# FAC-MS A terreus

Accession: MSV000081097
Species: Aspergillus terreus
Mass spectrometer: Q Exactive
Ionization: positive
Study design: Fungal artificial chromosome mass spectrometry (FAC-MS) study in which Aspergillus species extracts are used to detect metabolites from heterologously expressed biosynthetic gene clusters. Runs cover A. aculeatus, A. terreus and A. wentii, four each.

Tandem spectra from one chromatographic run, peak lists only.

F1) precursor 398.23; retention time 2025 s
strong (>30%): 132.0811 323.1180 292.1084 380.1396 146.0603
medium (5-30%): 91.0549 261.0663 324.1215 251.0819 381.1431 133.0844 293.1119 161.0712
weak (<5%): 107.0497

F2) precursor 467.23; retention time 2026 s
strong (>30%): 210.0764 225.0661
medium (5-30%): 211.0798 226.0697 160.0759 279.1132 120.0448 191.0817 212.0378
weak (<5%): 72.0816 132.0810

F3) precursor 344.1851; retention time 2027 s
strong (>30%): 173.0963 107.0496
medium (5-30%): 291.1381 191.1068 131.0493 309.1486 174.0995

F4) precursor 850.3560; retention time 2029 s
strong (>30%): 278.0927 210.0764 366.1238 384.1345 225.0661
medium (5-30%): 196.0607 249.0661 211.0798 323.1181 279.0961 367.1268 385.1378 226.0701 261.0661

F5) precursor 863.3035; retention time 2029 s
strong (>30%): 210.0762
medium (5-30%): 225.0659 380.1393 292.1082 132.0810

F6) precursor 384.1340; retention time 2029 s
strong (>30%): 278.0926 366.1235 249.0660
medium (5-30%): 323.1177 261.0661 279.0961 367.1269 238.0976 250.0977

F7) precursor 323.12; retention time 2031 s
strong (>30%): 304.1545 323.1178 305.1580
medium (5-30%): 260.1284 205.0862 286.1441 248.1284 261.1319 276.1596 157.0498 149.0235 260.1646
weak (<5%): 287.1478 222.1127

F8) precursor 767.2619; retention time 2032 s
strong (>30%): 278.0927 366.1237
medium (5-30%): 384.1345 249.0661 323.1177 279.0963 367.1272
weak (<5%): 261.0662

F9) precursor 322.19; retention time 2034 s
strong (>30%): 304.1547
medium (5-30%): 260.1285 205.0863 286.1441 305.1580 248.1285 276.1597 157.0498
weak (<5%): 260.1649

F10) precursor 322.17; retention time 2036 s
strong (>30%): 304.1547
medium (5-30%): 260.1285 205.0863 305.1584 157.0499 286.1440 248.1284 276.1598 260.1647
weak (<5%): 222.1128

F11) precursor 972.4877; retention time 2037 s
strong (>30%): 366.1234 278.0927
medium (5-30%): 384.1344 249.0661 323.1175 367.1273 288.1960
weak (<5%): 261.0663

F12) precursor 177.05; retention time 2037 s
strong (>30%): 149.0236 59.0500
medium (5-30%): 121.1016
weak (<5%): 150.0269 159.0807

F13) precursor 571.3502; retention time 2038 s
strong (>30%): 288.1962 72.0816
medium (5-30%): 373.2126 387.2647 148.0760 289.1995 129.1026 270.1858 472.2830

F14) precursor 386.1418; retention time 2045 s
strong (>30%): 367.1266 250.0696 249.0662 368.1301 279.0963
medium (5-30%): 324.1213 251.0726 262.0697 278.0928 325.1246 280.0992 261.0663

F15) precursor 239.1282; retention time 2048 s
strong (>30%): 163.0756 105.0341
medium (5-30%): 59.0501 123.0809 164.0790
weak (<5%): 91.0549 178.0866

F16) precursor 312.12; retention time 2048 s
strong (>30%): 91.0549 149.0235
medium (5-30%): 69.0707 244.0607 256.0606 200.0708
weak (<5%): 216.0658

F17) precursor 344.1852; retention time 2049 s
strong (>30%): 107.0496 173.0963 191.1068
medium (5-30%): 291.1381 309.1487 255.1018 174.0996
weak (<5%): 192.1101 131.0494 108.0529

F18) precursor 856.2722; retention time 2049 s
strong (>30%): 366.1241
medium (5-30%): 278.0930 249.0664 384.1352 323.1181 367.1275
weak (<5%): 261.0656 225.0663

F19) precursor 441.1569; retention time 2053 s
strong (>30%): 249.0661 148.0758 105.0340 149.0599
medium (5-30%): 166.0865 250.0691 276.0771 233.0712 302.0927 203.0344

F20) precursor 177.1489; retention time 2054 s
strong (>30%): 149.0235 59.0500
medium (5-30%): 159.0806 150.0268 121.1015

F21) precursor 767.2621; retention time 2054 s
strong (>30%): 366.1234
medium (5-30%): 278.0927 249.0662 384.1347 323.1178 367.1272 261.0662

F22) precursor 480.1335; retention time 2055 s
strong (>30%): 159.0444 303.1383 205.0500 173.0965 261.0916
medium (5-30%): 319.1333 304.1416 329.1172 131.0495 365.1375 347.1278 275.1435 233.0963 285.1276 194.0816 150.0917 160.0476 427.2851

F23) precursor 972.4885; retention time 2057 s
strong (>30%): 366.1233
medium (5-30%): 384.1346 278.0927 249.0661 323.1179 288.1962 367.1271
weak (<5%): 261.0662

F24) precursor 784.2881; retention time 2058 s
strong (>30%): 366.1236
medium (5-30%): 249.0661 278.0927 384.1344 323.1179 367.1272 261.0660

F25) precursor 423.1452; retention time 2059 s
strong (>30%): 173.0963 317.1173 329.1172
medium (5-30%): 345.1120 423.1425 203.0342 225.0660 405.1350 175.0868 287.0704 335.1280 318.1213 121.0287 301.1223 289.1223 174.0997 166.0499 155.0856

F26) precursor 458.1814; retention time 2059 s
strong (>30%): 329.1172 345.1121 173.0964 317.1174 391.1183
medium (5-30%): 203.0342 335.1275 373.1073 330.1208 363.1228 287.0706 346.1154 355.0966 301.1226 318.1210 217.0499 347.1277 319.1338

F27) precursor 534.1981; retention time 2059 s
strong (>30%): 191.1068 173.0963
medium (5-30%): 225.0660 226.0695 192.1100
weak (<5%): 174.0997

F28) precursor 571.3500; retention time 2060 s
strong (>30%): 288.1960 72.0816
medium (5-30%): 387.2646 373.2125 148.0759 289.1995 270.1855 129.1025 472.2818
weak (<5%): 171.1493 345.2170

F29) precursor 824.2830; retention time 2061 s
strong (>30%): 366.1235
medium (5-30%): 249.0661 278.0927 384.1345 323.1177 367.1269 148.0759 261.0660

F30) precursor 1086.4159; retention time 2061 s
strong (>30%): 366.1234 249.0662
medium (5-30%): 449.1508 278.0928 384.1342 323.1177 367.1270 261.0659

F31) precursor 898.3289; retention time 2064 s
strong (>30%): 329.1169 391.1179 345.1118 173.0963
medium (5-30%): 317.1172 363.1226 423.1445 373.1070 203.0341 335.1274 361.1432 330.1207 355.0962 392.1214 346.1154 287.0704
weak (<5%): 347.1277 301.1224

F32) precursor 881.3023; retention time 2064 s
strong (>30%): 329.1171 345.1119 173.0964 317.1173 391.1180
medium (5-30%): 203.0341 335.1276 363.1226 373.1072 287.0706 355.0966 301.1227 330.1206 346.1158 318.1213 380.1033 387.1231 217.0499

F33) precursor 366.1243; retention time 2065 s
strong (>30%): 249.0660 366.1235
medium (5-30%): 323.1176 250.0695

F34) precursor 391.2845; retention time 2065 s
strong (>30%): 149.0236 317.1175 225.0661
medium (5-30%): 345.1120 318.1209 71.0863 346.1158 121.0288 335.1277 136.0395
weak (<5%): 150.0269 203.0341 289.1228

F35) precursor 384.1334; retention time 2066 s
strong (>30%): 366.1237 249.0662
medium (5-30%): 323.1180 278.0928 261.0663 367.1271 250.0697 384.1347

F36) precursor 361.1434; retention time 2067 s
strong (>30%): 329.1172
medium (5-30%): 330.1207 287.0706 301.1226
weak (<5%): 311.1066 302.1299 259.0757

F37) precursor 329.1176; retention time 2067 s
strong (>30%): 329.1172 287.0707 98.9848
medium (5-30%): 259.0759 301.1228 91.0549 311.1068 288.0742 273.1280 283.1122 258.0681 149.0237
weak (<5%): 314.0944 268.0882 249.0665 231.0804 287.1062 286.0988

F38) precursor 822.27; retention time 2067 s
strong (>30%): 382.1188 105.0340 249.0662
medium (5-30%): 134.0603 383.1221 364.1082
weak (<5%): 338.1288

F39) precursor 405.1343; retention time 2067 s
strong (>30%): 329.1174 373.1075 355.0966
medium (5-30%): 287.0709 387.1235 311.1070 330.1209 301.1230 259.0760 287.1071 273.1281 374.1109 302.1306 283.1123
weak (<5%): 356.1002 284.1198 314.0940

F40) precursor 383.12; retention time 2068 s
strong (>30%): 366.1234 249.0661
medium (5-30%): 323.1180 278.0927 105.0340 261.0662 134.0603 250.0696

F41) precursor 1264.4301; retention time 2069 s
strong (>30%): 366.1221 384.1343 249.0660
medium (5-30%): 278.0927 382.1188 323.1177 367.1272 383.1218 105.0340 261.0661
weak (<5%): 250.0695

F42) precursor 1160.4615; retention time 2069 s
strong (>30%): 449.1506
medium (5-30%): 521.2079 450.1543 196.1125 453.1454 425.1504 195.1046 465.1458 503.1972 383.1026
weak (<5%): 522.2125

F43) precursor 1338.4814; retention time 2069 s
strong (>30%): 329.1174 391.1178 345.1115 423.1449 173.0964
medium (5-30%): 392.1211 317.1173 330.1208 363.1223 373.1070 346.1153 361.1431 203.0342 424.1484 335.1274 355.0962 318.1208 287.0706

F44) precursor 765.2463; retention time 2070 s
strong (>30%): 366.1234 249.0661
medium (5-30%): 278.0927 384.1348 323.1177 105.0340 382.1187 367.1270 383.1221 261.0662
weak (<5%): 250.0697

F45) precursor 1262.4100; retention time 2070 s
strong (>30%): 382.1172 249.0660 105.0340
medium (5-30%): 383.1223 134.0602 364.1077

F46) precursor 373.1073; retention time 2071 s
strong (>30%): 235.0868 373.1071 355.0962
medium (5-30%): 236.0903 259.0757 287.0705 345.1122 301.1223 329.1171 327.1014 317.1174 356.0997 258.0677 313.0495
weak (<5%): 331.0605

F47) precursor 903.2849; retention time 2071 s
strong (>30%): 463.1376 404.1237
medium (5-30%): 376.1285 419.1482 330.1206 332.1405 464.1411 173.0965 393.1243 331.1236 346.1158 329.1169 347.1181 392.1212 403.1164 345.1120 174.0996
weak (<5%): 394.1272

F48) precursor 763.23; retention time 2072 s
strong (>30%): 382.1187 105.0341 249.0662
medium (5-30%): 134.0603 383.1224 364.1081 338.1289

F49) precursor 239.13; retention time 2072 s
strong (>30%): 163.0755 105.0340 59.0500
weak (<5%): 164.0789

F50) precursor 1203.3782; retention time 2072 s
strong (>30%): 382.1172 249.0660 105.0340
medium (5-30%): 383.1223 134.0602 364.1077

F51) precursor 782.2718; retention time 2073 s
strong (>30%): 382.1185 105.0339 249.0660
medium (5-30%): 191.1068 134.0602 383.1219 364.1078 338.1288 173.0964

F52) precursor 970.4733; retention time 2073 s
strong (>30%): 382.1190 288.1962 249.0663 105.0341
medium (5-30%): 72.0816 366.1237 383.1227 373.2125 270.1855 472.2816 387.2646 355.2014 454.2713 134.0603 148.0758 384.1354 364.1084 369.2524

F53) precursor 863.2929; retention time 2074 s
strong (>30%): 225.0662 226.0712 329.1173 173.0964 345.1121 317.1174
medium (5-30%): 391.1182 166.0502 335.1277 203.0342 363.1225 382.1193 373.1072 198.0765 287.0709 301.1228 355.0962 423.1426

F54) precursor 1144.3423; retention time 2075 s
strong (>30%): 382.1175 249.0662 105.0341
medium (5-30%): 383.1226 134.0603 364.1079

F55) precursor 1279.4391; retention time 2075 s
strong (>30%): 382.1169
medium (5-30%): 249.0659 105.0339 383.1222 391.1176 329.1168
weak (<5%): 345.1117

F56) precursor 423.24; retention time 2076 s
strong (>30%): 173.0964 317.1173 329.1172
medium (5-30%): 345.1122 203.0341 318.1209 287.0706 335.1275 301.1225 174.0997 121.0288 289.1226 259.0759 355.0963 330.1203 373.1072 155.0856 187.0757

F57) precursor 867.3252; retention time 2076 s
strong (>30%): 382.1188
medium (5-30%): 249.0661 105.0340 383.1221

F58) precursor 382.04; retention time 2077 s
strong (>30%): 105.0340 249.0661 134.0602
medium (5-30%): 364.1079 338.1284
weak (<5%): 250.0697

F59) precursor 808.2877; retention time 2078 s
strong (>30%): 382.1186
medium (5-30%): 105.0340 249.0661 383.1221

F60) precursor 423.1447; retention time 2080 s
strong (>30%): 317.1176 173.0965 329.1173
medium (5-30%): 345.1121 203.0342 287.0707 318.1214 335.1278 121.0288 301.1227 289.1228 259.0760 249.0665 355.0959 174.0997 105.0341 275.0709 373.1076

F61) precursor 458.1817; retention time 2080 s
strong (>30%): 329.1172 345.1120 173.0964 317.1173 391.1180
medium (5-30%): 203.0342 335.1277 363.1228 287.0706 373.1070 346.1154 301.1224 330.1204 355.0966 318.1209 319.1330 191.1068 121.0288

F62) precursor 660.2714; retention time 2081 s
strong (>30%): 382.1187 105.0340 249.0661
medium (5-30%): 134.0603 383.1220 364.1078 250.0697 149.0235 338.1282
weak (<5%): 106.0374

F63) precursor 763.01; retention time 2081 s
strong (>30%): 382.1184 105.0340 249.0660
medium (5-30%): 134.0602 364.1078 338.1285
weak (<5%): 383.1217

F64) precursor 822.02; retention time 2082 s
strong (>30%): 382.1188 105.0341 249.0662
medium (5-30%): 134.0603 364.1079 383.1225 338.1288

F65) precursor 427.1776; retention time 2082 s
strong (>30%): 382.1187 105.0340 249.0661
medium (5-30%): 134.0603 383.1222 364.1080 338.1282 250.0695
weak (<5%): 174.0997

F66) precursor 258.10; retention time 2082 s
strong (>30%): 226.0710 225.0659
medium (5-30%): 106.0292
weak (<5%): 227.0745 212.1071

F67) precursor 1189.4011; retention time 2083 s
strong (>30%): 382.1178
medium (5-30%): 249.0662 105.0340 383.1223

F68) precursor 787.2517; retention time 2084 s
strong (>30%): 225.0661 150.0552
medium (5-30%): 182.0815 226.0696

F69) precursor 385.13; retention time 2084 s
strong (>30%): 249.0661 366.1239 250.0696 105.0340 367.1271 106.0373 251.0726
medium (5-30%): 278.0926 323.1182 134.0603 135.0635 261.0660 324.1211 279.0960 107.0413 262.0694 107.0375 385.1275

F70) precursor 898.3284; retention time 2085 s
strong (>30%): 329.1168 391.1178 345.1117 173.0963 363.1224
medium (5-30%): 423.1445 191.1068 317.1172 203.0340 347.1275 373.1068 335.1276 441.1552 330.1203 361.1432 392.1212 319.1327 355.0963

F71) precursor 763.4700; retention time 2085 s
strong (>30%): 382.1187 105.0340 249.0661
medium (5-30%): 383.1221 134.0603 364.1078 250.0696 338.1285
weak (<5%): 106.0373

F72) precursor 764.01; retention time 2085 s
strong (>30%): 382.1188 105.0340 249.0661
medium (5-30%): 383.1221 134.0603 250.0696 364.1082 338.1284 106.0373

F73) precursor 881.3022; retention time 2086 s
strong (>30%): 329.1169 173.0963 345.1118 317.1172 391.1179
medium (5-30%): 203.0341 363.1225 335.1276 373.1071 191.1068 287.0705 301.1224 355.0961 347.1275 330.1203 319.1328 346.1155 121.0287

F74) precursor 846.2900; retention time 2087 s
strong (>30%): 225.0662 150.0553
medium (5-30%): 182.0816
weak (<5%): 226.0699
